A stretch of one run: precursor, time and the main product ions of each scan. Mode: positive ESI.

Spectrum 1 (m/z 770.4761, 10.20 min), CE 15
770.474: 100; 760.959: 7; 759.260: 7; 759.073: 23; 758.801: 8; 754.312: 7; 752.713: 7; 752.476: 12; 749.707: 8; 749.134: 8; 741.285: 7; 741.262: 10; 724.314: 7; 723.476: 9; 688.934: 8; 660.743: 7; 578.354: 11; 89.060: 12

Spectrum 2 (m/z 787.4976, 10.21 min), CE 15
787.491: 35; 785.970: 13; 785.748: 10; 782.854: 16; 776.295: 10; 773.685: 12; 765.961: 11; 762.485: 16; 762.275: 10; 752.793: 15; 739.460: 10; 731.444: 13; 704.938: 12; 607.957: 16; 453.273: 13; 184.073: 100; 125.000: 10; 89.060: 26

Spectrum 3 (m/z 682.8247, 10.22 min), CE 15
682.827: 100; 681.158: 6; 676.341: 5; 674.825: 8; 671.412: 5; 670.408: 5; 656.062: 10; 655.399: 5; 655.286: 5; 643.194: 5; 633.061: 5; 630.575: 9; 577.768: 6; 529.654: 6; 513.312: 7; 489.299: 7; 89.061: 14; 83.087: 5

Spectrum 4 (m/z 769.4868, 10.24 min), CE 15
769.494: 37; 769.478: 100; 767.980: 21; 767.878: 20; 763.148: 20; 758.679: 20; 752.674: 20; 747.470: 22; 744.663: 38; 743.783: 26; 681.416: 28; 661.160: 19; 617.698: 20; 593.840: 18; 489.964: 18; 374.223: 18; 133.085: 24; 89.060: 52

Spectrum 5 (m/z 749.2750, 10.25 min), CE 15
749.276: 68; 747.671: 56; 747.445: 52; 744.466: 47; 736.075: 100; 731.828: 62; 722.105: 42; 706.463: 42; 693.764: 46; 676.431: 59; 660.405: 55; 523.990: 69; 486.786: 42; 476.293: 81; 421.510: 46; 416.259: 57; 213.110: 56; 89.060: 90

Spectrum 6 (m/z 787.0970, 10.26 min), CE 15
785.297: 14; 782.483: 10; 777.839: 12; 776.481: 10; 774.489: 11; 774.473: 12; 753.471: 13; 650.067: 11; 649.407: 11; 607.374: 11; 519.295: 11; 518.326: 10; 503.319: 12; 474.954: 11; 468.034: 12; 453.481: 12; 184.073: 100; 86.097: 24

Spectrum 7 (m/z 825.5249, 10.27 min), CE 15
825.526: 100; 823.521: 11; 823.317: 11; 812.295: 18; 811.888: 15; 796.089: 12; 795.690: 11; 794.114: 12; 791.287: 13; 788.075: 11; 761.290: 15; 720.186: 12; 671.909: 10; 627.381: 12; 585.846: 13; 486.298: 11; 159.138: 11; 89.059: 23

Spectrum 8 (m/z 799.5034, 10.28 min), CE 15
799.504: 100; 797.996: 13; 797.833: 12; 797.683: 11; 797.510: 22; 788.297: 10; 782.493: 15; 781.389: 10; 774.272: 10; 768.665: 10; 768.253: 15; 765.662: 20; 762.193: 11; 734.439: 10; 716.948: 11; 604.127: 10; 528.997: 9; 89.060: 17

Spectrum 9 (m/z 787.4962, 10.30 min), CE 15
787.488: 100; 785.631: 15; 779.500: 13; 777.476: 11; 776.797: 12; 776.485: 13; 770.886: 12; 764.978: 12; 758.459: 19; 756.063: 14; 755.452: 13; 729.646: 16; 692.940: 14; 687.911: 11; 549.341: 12; 548.329: 11; 184.072: 41; 124.999: 11

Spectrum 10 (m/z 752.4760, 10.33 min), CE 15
752.477: 100; 752.465: 35; 742.498: 19; 742.048: 25; 741.659: 36; 741.462: 83; 741.279: 30; 741.263: 31; 738.670: 18; 729.271: 21; 723.445: 20; 694.853: 18; 636.727: 17; 594.501: 20; 562.354: 21; 411.248: 25; 133.083: 22; 89.060: 19

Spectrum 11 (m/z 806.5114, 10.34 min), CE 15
806.516: 100; 804.996: 52; 804.924: 32; 804.496: 33; 794.680: 23; 794.484: 28; 794.297: 54; 792.150: 25; 791.833: 25; 790.899: 37; 789.499: 69; 780.148: 22; 778.920: 26; 775.306: 28; 771.795: 30; 622.492: 27; 425.055: 27; 184.072: 59

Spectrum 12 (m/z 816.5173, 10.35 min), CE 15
816.512: 100; 815.003: 56; 814.837: 15; 814.775: 73; 814.749: 27; 814.513: 36; 813.351: 21; 811.286: 15; 804.490: 19; 803.291: 16; 803.103: 17; 802.909: 16; 800.523: 20; 782.890: 18; 760.247: 17; 694.839: 17; 577.550: 14; 89.061: 34

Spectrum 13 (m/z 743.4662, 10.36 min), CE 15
743.469: 100; 741.953: 45; 741.874: 81; 741.468: 49; 733.623: 58; 732.656: 52; 732.453: 41; 732.243: 38; 730.642: 51; 729.847: 39; 712.745: 41; 706.242: 38; 695.401: 32; 570.348: 33; 490.302: 35; 475.281: 45; 164.116: 32; 89.059: 37

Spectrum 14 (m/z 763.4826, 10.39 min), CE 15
763.487: 29; 763.473: 100; 761.891: 11; 754.450: 13; 753.270: 16; 749.866: 13; 746.199: 14; 745.466: 13; 744.962: 13; 733.568: 11; 728.963: 12; 728.787: 13; 700.135: 12; 641.591: 12; 599.178: 12; 359.204: 16; 336.179: 13; 315.181: 11

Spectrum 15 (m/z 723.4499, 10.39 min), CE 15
723.451: 100; 720.876: 4; 720.480: 4; 710.456: 4; 710.258: 4; 709.441: 5; 709.039: 5; 706.225: 4; 705.437: 4; 705.151: 4; 694.430: 5; 685.843: 4; 672.153: 4; 643.899: 6; 632.141: 5; 630.149: 6; 538.577: 4; 489.957: 6

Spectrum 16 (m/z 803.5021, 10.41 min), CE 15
803.496: 100; 795.617: 8; 793.051: 9; 791.687: 14; 791.304: 8; 791.282: 12; 789.491: 7; 785.202: 7; 782.745: 6; 779.288: 13; 775.461: 6; 774.068: 8; 767.688: 7; 762.085: 6; 741.260: 6; 621.485: 7; 621.061: 7; 429.248: 6

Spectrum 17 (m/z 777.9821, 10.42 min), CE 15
777.989: 100; 776.468: 23; 773.898: 20; 767.647: 15; 767.465: 21; 766.607: 19; 765.469: 21; 765.077: 25; 763.149: 15; 761.465: 24; 759.953: 16; 751.291: 15; 744.462: 17; 744.059: 20; 741.786: 16; 738.462: 18; 726.979: 18; 431.254: 16

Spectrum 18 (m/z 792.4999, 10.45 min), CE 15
782.987: 37; 782.490: 59; 782.296: 100; 782.085: 55; 778.251: 41; 776.513: 40; 774.619: 50; 772.458: 37; 771.206: 39; 768.682: 38; 758.873: 50; 755.675: 45; 730.453: 38; 728.455: 61; 713.040: 44; 667.074: 45; 661.393: 45; 89.060: 51

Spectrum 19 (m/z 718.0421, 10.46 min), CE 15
718.044: 100; 709.581: 17; 707.800: 20; 707.240: 15; 706.835: 15; 706.033: 19; 700.432: 17; 691.872: 18; 690.919: 18; 689.764: 18; 626.716: 18; 620.724: 19; 605.360: 20; 591.366: 19; 533.323: 15; 519.812: 24; 455.276: 14; 133.084: 15

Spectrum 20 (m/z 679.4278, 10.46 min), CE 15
679.421: 100; 671.230: 31; 670.741: 23; 670.073: 22; 669.379: 39; 668.409: 34; 668.182: 25; 665.431: 22; 665.417: 35; 665.053: 27; 659.395: 27; 655.754: 55; 655.396: 29; 635.893: 28; 631.317: 27; 572.341: 27; 531.085: 23; 489.295: 33

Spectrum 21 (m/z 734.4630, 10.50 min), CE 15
734.466: 100; 732.945: 24; 732.864: 31; 732.841: 36; 732.667: 18; 727.148: 20; 726.117: 18; 724.598: 17; 724.450: 26; 720.855: 17; 719.952: 19; 689.689: 18; 683.195: 19; 583.026: 20; 569.364: 18; 557.747: 17; 184.075: 16; 89.059: 18

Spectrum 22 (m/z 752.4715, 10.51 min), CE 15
752.481: 100; 750.863: 63; 750.810: 54; 750.795: 24; 745.507: 24; 743.793: 42; 742.617: 24; 742.048: 23; 741.467: 41; 741.452: 38; 741.325: 31; 735.016: 25; 734.949: 29; 734.462: 24; 728.625: 24; 724.451: 29; 481.301: 26; 89.061: 25

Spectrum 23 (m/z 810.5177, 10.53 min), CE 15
810.522: 100; 805.739: 40; 802.778: 41; 800.504: 46; 799.897: 43; 799.679: 39; 799.621: 35; 797.993: 50; 797.343: 36; 793.748: 43; 787.165: 43; 784.504: 41; 779.098: 36; 773.695: 60; 773.494: 43; 745.794: 37; 709.772: 36; 184.073: 87

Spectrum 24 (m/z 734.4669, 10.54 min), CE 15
734.463: 100; 732.649: 14; 730.877: 13; 727.402: 15; 724.257: 17; 724.157: 11; 724.108: 19; 718.434: 16; 718.246: 11; 711.613: 18; 710.449: 15; 689.810: 13; 619.001: 15; 612.379: 12; 606.875: 11; 581.871: 12; 438.266: 11; 89.061: 24

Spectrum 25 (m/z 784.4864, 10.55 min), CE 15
782.680: 10; 773.886: 17; 773.682: 11; 773.478: 34; 773.276: 8; 771.459: 9; 753.062: 15; 752.874: 9; 747.867: 9; 745.467: 11; 670.517: 12; 650.889: 9; 345.187: 8; 199.092: 8; 184.073: 100; 179.116: 9; 125.002: 12; 86.095: 9

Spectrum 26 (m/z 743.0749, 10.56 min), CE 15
741.455: 63; 734.287: 52; 732.110: 58; 730.965: 100; 730.456: 63; 730.041: 96; 728.482: 66; 722.021: 67; 716.637: 53; 706.900: 60; 696.940: 87; 679.516: 54; 661.424: 57; 659.934: 82; 654.803: 53; 537.127: 55; 494.551: 56; 89.061: 81

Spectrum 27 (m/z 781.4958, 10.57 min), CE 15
781.495: 88; 772.475: 20; 770.888: 23; 767.236: 23; 764.478: 20; 761.140: 25; 743.868: 22; 739.586: 23; 723.482: 28; 722.471: 35; 721.476: 48; 721.460: 28; 598.490: 38; 597.497: 28; 597.479: 100; 413.247: 24; 184.074: 89; 86.095: 22

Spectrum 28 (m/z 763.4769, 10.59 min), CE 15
763.481: 85; 756.551: 56; 755.971: 64; 755.891: 72; 753.603: 79; 753.478: 84; 753.082: 77; 741.968: 62; 736.136: 100; 735.278: 67; 729.446: 53; 717.865: 83; 709.437: 58; 698.932: 54; 578.752: 58; 230.138: 65; 184.073: 56; 89.060: 75

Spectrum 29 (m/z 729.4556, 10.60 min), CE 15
729.450: 100; 721.771: 30; 721.459: 18; 720.158: 15; 715.839: 19; 715.635: 23; 715.250: 19; 712.120: 25; 709.451: 19; 704.278: 19; 703.955: 18; 701.939: 16; 698.239: 19; 691.757: 18; 688.232: 24; 661.402: 16; 651.387: 16; 387.233: 23

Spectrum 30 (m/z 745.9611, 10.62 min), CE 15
745.966: 100; 738.063: 14; 736.738: 13; 735.966: 16; 735.945: 13; 735.679: 18; 735.267: 31; 735.244: 16; 734.948: 15; 732.867: 14; 726.469: 17; 719.775: 16; 656.087: 18; 536.934: 20; 529.313: 16; 527.073: 17; 417.242: 14; 372.726: 16

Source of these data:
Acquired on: Waters SYNAPT G2-S
